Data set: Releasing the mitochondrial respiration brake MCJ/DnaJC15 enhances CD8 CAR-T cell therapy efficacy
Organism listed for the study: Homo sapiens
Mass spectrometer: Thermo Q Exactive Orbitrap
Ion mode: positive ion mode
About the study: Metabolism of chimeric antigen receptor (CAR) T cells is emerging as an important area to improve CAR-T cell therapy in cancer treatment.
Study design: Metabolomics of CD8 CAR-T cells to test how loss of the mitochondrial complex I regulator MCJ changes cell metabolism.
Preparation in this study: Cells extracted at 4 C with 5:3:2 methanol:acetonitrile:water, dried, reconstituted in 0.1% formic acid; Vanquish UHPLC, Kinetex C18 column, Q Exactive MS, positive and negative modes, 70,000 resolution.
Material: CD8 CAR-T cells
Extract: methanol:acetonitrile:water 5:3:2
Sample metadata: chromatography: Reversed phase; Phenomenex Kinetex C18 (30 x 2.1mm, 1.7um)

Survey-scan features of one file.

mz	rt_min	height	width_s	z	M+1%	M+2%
90.526	0.54	7.9e4	21	-	-	-
165.051	0.54	5.0e4	18	-	-	-
230.139	0.54	4.3e4	4	-	-	-
306.191	0.54	4.2e4	2	-	-	-
200.201	0.54	4.2e4	2	-	-	-
124.076	0.54	4.0e4	21	-	-	-
133.101	0.54	4.0e4	5	-	-	-
191.053	0.54	4.0e4	17	-	-	-
125.096	0.54	3.8e4	21	-	-	-
134.060	0.54	3.7e4	19	-	-	-
236.164	0.54	3.6e4	14	-	-	-
232.154	0.54	3.5e4	2	-	-	-
198.005	0.54	3.4e4	5	-	-	-
223.169	0.54	3.2e4	21	-	-	-
185.118	0.54	3.2e4	11	-	-	-
171.102	0.54	5.7e4	5	-	-	-
213.112	0.54	3.8e4	5	-	-	-
151.075	0.55	3.9e4	26	-	-	-
144.957	0.55	3.8e4	4	-	-	-
139.075	0.56	6.1e4	26	-	-	-
185.154	0.56	6.1e4	24	-	-	-
294.191	0.56	5.8e4	2	-	-	-
258.170	0.56	4.9e4	2	-	-	-
142.962	0.56	4.3e4	15	-	-	-
154.997	0.56	3.9e4	6	-	-	-
140.996	0.56	3.6e4	13	-	-	-
448.062	0.56	1.1e5	1	-	-	-
89.507	0.56	8.5e4	11	-	-	-
137.133	0.56	5.7e4	1	-	-	-
199.015	0.56	5.3e4	6	-	-	-
345.227	0.56	5.2e4	2	-	-	-
308.207	0.56	4.7e4	2	-	-	-
195.102	0.56	4.7e4	8	-	-	-
624.236	0.56	4.3e4	21	-	-	-
234.097	0.56	4.1e4	13	-	-	-
156.991	0.56	4.1e4	9	-	-	-
114.037	0.57	9.3e4	2	-	-	-
214.123	0.57	8.4e4	2	-	-	-
332.207	0.57	7.3e4	2	-	-	-
352.233	0.57	6.4e4	4	-	-	-
97.969	0.57	6.1e4	9	-	-	-
183.986	0.57	5.9e4	4	-	-	-
114.073	0.57	5.6e4	4	-	-	-
413.266	0.57	5.2e4	14	-	-	-
277.143	0.57	4.1e4	22	-	-	-
127.112	0.57	4.0e4	3	-	-	-
267.120	0.57	7.7e4	1	-	-	-
111.080	0.57	5.5e4	4	-	-	-
211.133	0.58	6.2e4	8	-	-	-
165.091	0.58	5.9e4	6	-	-	-
302.196	0.58	4.1e4	3	-	-	-
121.101	0.58	3.3e4	8	-	-	-
291.195	0.59	9.0e4	4	-	-	-
354.285	0.59	8.5e4	6	-	-	-
199.169	0.59	7.7e4	4	-	-	-
307.111	0.59	6.7e4	2	-	-	-
101.060	0.59	6.2e4	8	-	-	-
211.988	0.59	5.0e4	11	-	-	-
290.196	0.59	4.7e4	1	-	-	-
164.067	0.59	4.6e4	6	-	-	-
390.285	0.59	4.0e4	2	-	-	-
155.987	0.59	4.0e4	7	-	-	-
253.972	0.59	3.8e4	5	-	-	-
142.948	0.59	3.8e4	8	-	-	-
236.957	0.59	3.5e4	6	-	-	-
207.138	0.59	2.9e4	5	-	-	-
133.927	0.59	2.9e4	4	-	-	-
134.060	0.59	2.7e4	8	-	-	-
261.917	0.59	2.7e4	3	-	-	-
175.112	0.59	2.6e4	5	-	-	-
287.889	0.59	1.1e5	9	-	-	-
155.991	0.59	1.1e5	9	-	-	-
111.968	0.59	9.8e4	18	-	-	-
331.915	0.59	9.2e4	9	-	-	-
271.916	0.59	8.9e4	10	-	-	-
140.011	0.59	8.3e4	2	-	-	-
312.943	0.59	8.1e4	8	-	-	-
185.024	0.59	7.9e4	16	-	-	-
167.999	0.59	6.5e4	15	-	-	-
179.107	0.59	6.0e4	8	-	-	-
177.128	0.59	4.8e4	6	-	-	-
192.062	0.59	4.7e4	13	-	-	-
227.011	0.59	4.6e4	11	-	-	-
193.122	0.59	4.2e4	12	-	-	-
209.946	0.59	3.8e4	6	-	-	-
223.133	0.59	3.5e4	5	-	-	-
193.974	0.59	3.3e4	5	-	-	-
296.965	0.59	3.2e4	3	-	-	-
267.159	0.59	3.0e4	4	-	-	-
272.186	0.59	3.0e4	2	-	-	-
192.175	0.59	2.7e4	3	-	-	-
213.185	0.59	2.6e4	3	-	-	-
235.133	0.59	2.1e4	2	-	-	-
240.196	0.60	1.0e5	1	-	-	-
211.097	0.60	9.8e4	2	-	-	-
202.217	0.60	7.5e4	1	-	-	-
318.887	0.60	5.5e4	10	-	-	-
94.045	0.60	5.3e4	10	-	-	-
327.217	0.60	5.1e4	2	-	-	-
242.175	0.60	4.8e4	2	-	-	-
224.996	0.60	4.2e4	5	-	-	-
172.206	0.60	3.6e4	1	-	-	-
268.063	0.60	1.1e5	2	-	-	-
279.180	0.60	8.6e4	1	-	-	-
318.228	0.60	4.8e4	2	-	-	-
165.128	0.60	4.7e4	6	-	-	-
173.960	0.60	4.5e4	5	-	-	-
195.006	0.60	4.4e4	12	-	-	-
253.143	0.60	4.3e4	5	-	-	-
214.987	0.60	4.2e4	6	-	-	-
222.017	0.60	4.0e4	6	-	-	-
142.962	0.60	3.9e4	4	-	-	-
241.143	0.60	3.3e4	3	-	-	-
348.238	0.60	3.1e4	2	-	-	-
342.931	0.60	3.0e4	4	-	-	-
221.154	0.60	3.0e4	7	-	-	-
300.920	0.60	2.9e4	3	-	-	-
205.122	0.60	2.9e4	4	-	-	-
186.185	0.60	2.5e4	4	-	-	-
110.522	0.61	1.0e5	5	-	-	-
123.080	0.61	9.0e4	11	-	-	-
181.159	0.61	7.8e4	1	-	-	-
181.122	0.61	7.3e4	8	-	-	-
173.133	0.61	5.8e4	3	-	-	-
346.222	0.61	4.7e4	3	-	-	-
191.143	0.61	4.1e4	3	-	-	-
376.233	0.61	3.4e4	3	-	-	-
305.899	0.61	3.3e4	4	-	-	-
206.190	0.61	3.2e4	4	-	-	-
137.071	0.61	2.6e4	4	-	-	-
360.238	0.61	2.5e4	4	-	-	-
130.123	0.61	1.9e4	4	-	-	-
369.264	0.62	1.1e5	1	-	-	-
123.040	0.62	9.5e4	21	-	-	-
127.967	0.62	7.6e4	7	-	-	-
390.249	0.62	6.4e4	3	-	-	-
111.519	0.62	6.0e4	12	-	-	-
194.022	0.62	5.4e4	9	-	-	-
179.014	0.62	5.2e4	7	-	-	-
126.956	0.62	4.2e4	6	-	-	-
199.133	0.62	3.9e4	4	-	-	-
159.117	0.62	3.5e4	5	-	-	-
286.201	0.62	2.8e4	3	-	-	-
326.920	0.62	2.7e4	2	-	-	-
238.027	0.62	2.7e4	4	-	-	-
234.170	0.62	2.6e4	6	-	-	-
124.076	0.62	2.6e4	5	-	-	-
115.087	0.62	2.4e4	5	-	-	-
206.058	0.62	2.4e4	5	-	-	-
145.134	0.62	7.3e4	27	-	-	-
109.022	0.62	7.1e4	9	-	-	-
122.547	0.62	6.6e4	5	-	-	-
334.222	0.62	5.3e4	3	-	-	-
157.006	0.62	5.1e4	6	-	-	-
237.149	0.62	5.1e4	5	-	-	-
167.982	0.62	4.8e4	6	-	-	-
464.284	0.62	4.6e4	4	-	-	-
226.952	0.62	4.4e4	5	-	-	-
165.983	0.62	4.3e4	10	-	-	-
153.994	0.62	4.2e4	8	-	-	-
144.138	0.62	3.9e4	6	-	-	-
216.923	0.62	3.6e4	7	-	-	-
129.959	0.62	3.5e4	6	-	-	-
300.217	0.62	3.2e4	2	-	-	-
242.022	0.62	3.1e4	5	-	-	-
138.092	0.62	2.5e4	3	-	-	-
90.091	0.62	2.5e4	3	-	-	-
215.011	0.62	2.4e4	3	-	-	-
153.128	0.62	2.3e4	4	-	-	-
236.163	0.63	8.5e4	2	-	-	-
258.206	0.63	7.6e4	2	-	-	-
362.217	0.63	7.0e4	2	-	-	-
197.154	0.63	6.6e4	3	-	-	-
133.101	0.63	6.4e4	4	-	-	-
179.143	0.63	5.9e4	2	-	-	-
227.164	0.63	5.0e4	7	-	-	-
164.107	0.63	3.6e4	4	-	-	-
887.564	0.63	3.5e4	6	-	-	-
448.291	0.63	3.5e4	6	-	-	-
374.254	0.63	3.2e4	4	-	-	-
436.254	0.63	2.4e4	2	-	-	-
99.014	0.63	2.2e4	3	-	-	-
137.096	0.64	3.9e4	9	-	-	-
404.264	0.64	2.8e4	5	-	-	-
150.128	0.64	2.5e4	8	-	-	-
304.285	0.64	8.5e4	1	-	-	-
405.285	0.64	7.5e4	3	-	-	-
437.313	0.64	7.3e4	1	-	-	-
180.138	0.64	6.6e4	2	-	-	-
364.233	0.64	6.0e4	2	-	-	-
482.295	0.64	2.6e4	2	-	-	-
316.248	0.64	2.5e4	2	-	-	-
182.022	0.64	2.1e4	3	-	-	-
358.228	0.65	1.0e5	1	-	-	-
200.237	0.65	9.1e4	3	-	-	-
210.185	0.65	6.2e4	2	-	-	-
408.259	0.65	5.8e4	3	-	-	-
147.117	0.65	4.2e4	7	-	-	-
889.580	0.65	4.1e4	8	-	-	-
149.133	0.65	3.3e4	5	-	-	-
269.175	0.65	2.3e4	5	-	-	-
414.300	0.65	1.0e5	1	-	-	-
95.085	0.65	8.4e4	2	-	-	-
272.222	0.65	6.3e4	1	-	-	-
906.607	0.65	5.6e4	7	1	51	-
450.321	0.65	5.5e4	2	-	-	-
840.574	0.65	5.5e4	6	1	39	-
816.575	0.65	4.8e4	6	1	46	-
838.559	0.65	4.1e4	6	-	-	-
904.591	0.65	3.9e4	5	-	-	-
603.535	0.65	3.3e4	7	-	-	-
814.560	0.65	2.2e4	2	-	-	-
344.243	0.65	2.1e4	4	-	-	-
163.112	0.66	1.1e5	2	-	-	-
186.981	0.66	9.3e4	11	-	-	-
381.311	0.66	5.4e4	2	-	-	-
223.169	0.66	5.0e4	8	-	-	-
199.181	0.66	3.5e4	6	-	-	-
420.259	0.66	3.3e4	5	-	-	-
269.211	0.66	3.2e4	8	-	-	-
882.606	0.66	2.6e4	3	-	-	-
372.275	0.66	2.5e4	2	-	-	-
804.576	0.66	2.5e4	2	-	-	-
167.143	0.66	2.5e4	2	-	-	-
341.029	0.66	2.4e4	5	-	-	-
225.196	0.67	7.4e4	2	-	-	-
191.107	0.67	6.1e4	2	-	-	-
255.159	0.67	5.0e4	6	-	-	-
130.533	0.67	4.3e4	7	-	-	-
131.534	0.67	4.1e4	10	-	-	-
112.087	0.67	2.8e4	5	-	-	-
103.955	0.67	1.9e4	2	-	-	-
268.263	0.67	1.0e5	2	-	-	-
242.211	0.67	9.8e4	1	-	-	-
181.988	0.67	7.6e4	10	-	-	-
226.012	0.67	6.4e4	12	-	-	-
112.018	0.67	4.6e4	10	-	-	-
416.373	0.67	4.6e4	6	-	-	-
253.180	0.67	2.8e4	5	-	-	-
446.311	0.68	9.7e4	2	-	-	-
183.010	0.68	6.8e4	11	-	-	-
247.166	0.68	6.8e4	8	-	-	-
342.373	0.68	4.8e4	3	-	-	-
340.357	0.68	4.6e4	2	-	-	-
267.195	0.68	3.6e4	4	-	-	-
293.211	0.68	3.5e4	5	-	-	-
283.190	0.68	3.0e4	2	-	-	-
228.008	0.68	2.8e4	8	-	-	-
240.180	0.68	2.6e4	6	-	-	-
407.301	0.69	1.0e5	2	-	-	-
124.087	0.69	8.7e4	9	-	-	-
842.590	0.69	7.4e4	6	-	-	-
529.183	0.69	7.0e4	5	-	-	-
812.542	0.69	6.4e4	6	-	-	-
703.575	0.69	5.8e4	3	-	-	-
94.065	0.69	4.9e4	2	-	-	-
217.122	0.69	4.7e4	1	-	-	-
251.200	0.69	4.1e4	8	-	-	-
97.076	0.69	4.0e4	8	-	-	-
788.543	0.69	4.0e4	5	-	-	-
818.589	0.69	3.7e4	4	-	-	-
335.221	0.69	3.6e4	2	-	-	-
865.579	0.69	3.6e4	5	-	-	-
764.544	0.69	3.6e4	6	-	-	-
257.128	0.69	3.4e4	3	-	-	-
234.928	0.69	3.3e4	8	-	-	-
145.101	0.69	2.6e4	3	-	-	-
133.064	0.69	9.7e4	2	-	-	-
107.085	0.69	8.8e4	1	-	-	-
463.365	0.69	7.2e4	1	-	-	-
178.991	0.69	3.4e4	3	-	-	-
261.185	0.69	2.9e4	7	-	-	-
374.289	0.69	2.8e4	4	-	-	-
255.195	0.69	2.1e4	4	-	-	-
300.290	0.70	5.2e4	2	-	-	-
237.185	0.70	4.6e4	6	-	-	-
397.325	0.70	2.8e4	4	-	-	-
844.605	0.70	2.1e4	5	-	-	-
337.274	0.70	4.4e4	1	-	-	-
249.185	0.70	4.4e4	4	-	-	-
235.133	0.70	4.0e4	2	-	-	-
358.295	0.70	3.3e4	3	-	-	-
392.313	0.70	2.3e4	2	-	-	-
378.213	0.70	2.3e4	2	-	-	-
907.611	0.70	2.2e4	2	-	-	-
841.578	0.70	2.1e4	2	-	-	-
145.134	0.70	1.9e4	2	-	-	-
789.619	0.70	1.9e4	6	-	-	-
406.244	0.71	5.0e4	2	-	-	-
760.585	0.71	4.4e4	9	-	-	-
184.073	0.71	3.9e4	5	-	-	-
816.649	0.71	1.9e4	6	-	-	-
199.181	0.71	1.6e4	3	-	-	-
186.185	0.72	3.1e4	2	-	-	-
131.974	0.72	1.9e4	3	-	-	-
219.174	0.72	1.4e4	3	-	-	-
265.216	0.72	1.3e4	3	-	-	-
213.185	0.72	1.2e4	3	-	-	-
225.015	0.72	1.2e4	4	-	-	-
330.264	0.73	8.2e4	2	-	-	-
149.060	0.73	8.1e4	2	-	-	-
223.064	0.73	7.4e4	2	-	-	-
350.306	0.73	6.8e4	2	-	-	-
570.356	0.73	6.3e4	2	-	-	-
294.243	0.73	5.7e4	2	-	-	-
302.233	0.73	5.1e4	2	-	-	-
285.206	0.73	4.6e4	2	-	-	-
307.188	0.73	4.4e4	1	-	-	-
339.251	0.73	3.8e4	2	-	-	-
788.617	0.73	3.8e4	10	-	-	-
263.237	0.73	3.3e4	2	-	-	-
277.216	0.73	2.6e4	2	-	-	-
328.915	0.73	2.4e4	3	-	-	-
281.247	0.73	2.4e4	1	-	-	-
314.269	0.73	1.9e4	3	-	-	-
100.112	0.73	1.8e4	3	-	-	-
452.394	0.73	1.7e4	2	-	-	-
167.982	0.73	1.6e4	3	-	-	-
350.290	0.73	1.5e4	2	-	-	-
129.959	0.73	1.5e4	2	-	-	-
132.531	0.73	1.3e4	3	-	-	-
197.190	0.73	1.3e4	2	-	-	-
759.574	0.73	1.1e4	6	-	-	-
381.330	0.73	1.0e4	3	-	-	-
368.316	0.73	4.9e4	2	-	-	-
320.256	0.73	3.0e4	3	-	-	-
343.332	0.73	2.9e4	2	-	-	-
390.298	0.73	2.6e4	3	-	-	-
413.374	0.73	2.4e4	2	-	-	-
496.340	0.74	9.5e4	2	1	23	-
530.324	0.74	9.1e4	2	-	-	-
200.201	0.74	8.7e4	3	-	-	-
366.301	0.74	3.6e4	3	-	-	-
382.316	0.74	2.8e4	2	-	-	-
253.180	0.74	1.9e4	3	-	-	-
339.290	0.74	1.6e4	6	-	-	-
811.669	0.74	1.1e4	4	-	-	-
270.315	0.74	8.8e3	4	-	-	-
98.984	0.75	7.1e4	2	-	-	-
341.317	0.75	5.8e4	2	-	-	-
522.355	0.75	5.5e4	3	-	-	-
140.011	0.75	5.0e4	3	-	-	-
279.232	0.75	4.3e4	2	-	-	-
318.241	0.75	4.0e4	2	-	-	-
284.331	0.75	3.7e4	4	-	-	-
342.300	0.75	1.5e4	4	-	-	-
817.652	0.75	7.7e3	5	-	-	-
163.075	0.77	4.3e4	3	-	-	-
504.360	0.77	3.0e4	3	-	-	-
440.358	0.77	2.6e4	2	-	-	-
370.332	0.77	2.3e4	3	-	-	-
372.347	0.77	2.0e4	3	-	-	-
348.290	0.77	1.6e4	2	-	-	-
221.117	0.77	1.4e4	4	-	-	-
221.154	0.77	1.1e4	3	-	-	-
459.302	0.77	1.1e4	2	-	-	-
336.311	0.78	2.4e4	2	-	-	-
313.236	0.78	1.9e4	2	-	-	-
298.274	0.78	1.3e4	3	-	-	-
380.337	0.78	1.3e4	2	-	-	-
663.454	0.79	4.0e4	8	1	57	-
144.988	0.79	3.2e4	4	-	-	-
132.064	0.79	2.0e4	5	-	-	-
126.103	0.79	1.6e4	5	-	-	-
146.986	0.79	1.1e4	3	-	-	-
138.103	0.79	1.0e4	4	-	-	-
601.487	0.79	9.3e3	2	-	-	-
85.076	0.79	9.1e3	5	-	-	-
177.102	0.79	8.2e3	2	-	-	-
152.118	0.79	7.5e3	4	-	-	-
368.425	0.79	6.7e3	3	-	-	-
837.675	0.79	6.5e3	5	-	-	-
842.662	0.79	6.5e3	5	-	-	-
708.512	0.79	7.8e4	5	1	41	13
153.114	0.79	2.2e4	5	-	-	-
155.129	0.79	1.1e4	4	-	-	-
337.260	0.79	1.0e4	4	-	-	-
87.092	0.79	1.0e4	4	-	-	-
128.118	0.79	9.0e3	4	-	-	-
548.467	0.79	8.0e3	5	-	-	-
137.082	0.80	7.3e4	3	-	-	-
134.071	0.80	1.3e4	5	-	-	-
131.082	0.80	8.2e3	4	-	-	-
141.066	0.80	7.2e3	6	-	-	-
155.093	0.80	6.4e3	3	-	-	-
637.494	0.81	8.9e4	1	1	51	-
238.130	0.81	4.8e4	4	-	-	-
448.290	0.81	1.9e4	4	-	-	-
156.077	0.81	1.7e4	4	-	-	-
378.321	0.81	1.7e4	2	-	-	-
536.390	0.81	1.2e4	2	-	-	-
558.403	0.81	1.2e4	2	-	-	-
177.077	0.81	1.1e4	4	-	-	-
514.377	0.81	1.1e4	2	2	81	-
160.074	0.81	1.1e4	3	-	-	-
139.074	0.81	1.0e4	3	-	-	-
630.753	0.81	1.0e4	2	-	-	-
580.416	0.81	9.5e3	2	-	-	-
193.109	0.81	7.3e3	4	-	-	-
97.063	0.81	7.3e3	2	-	-	-
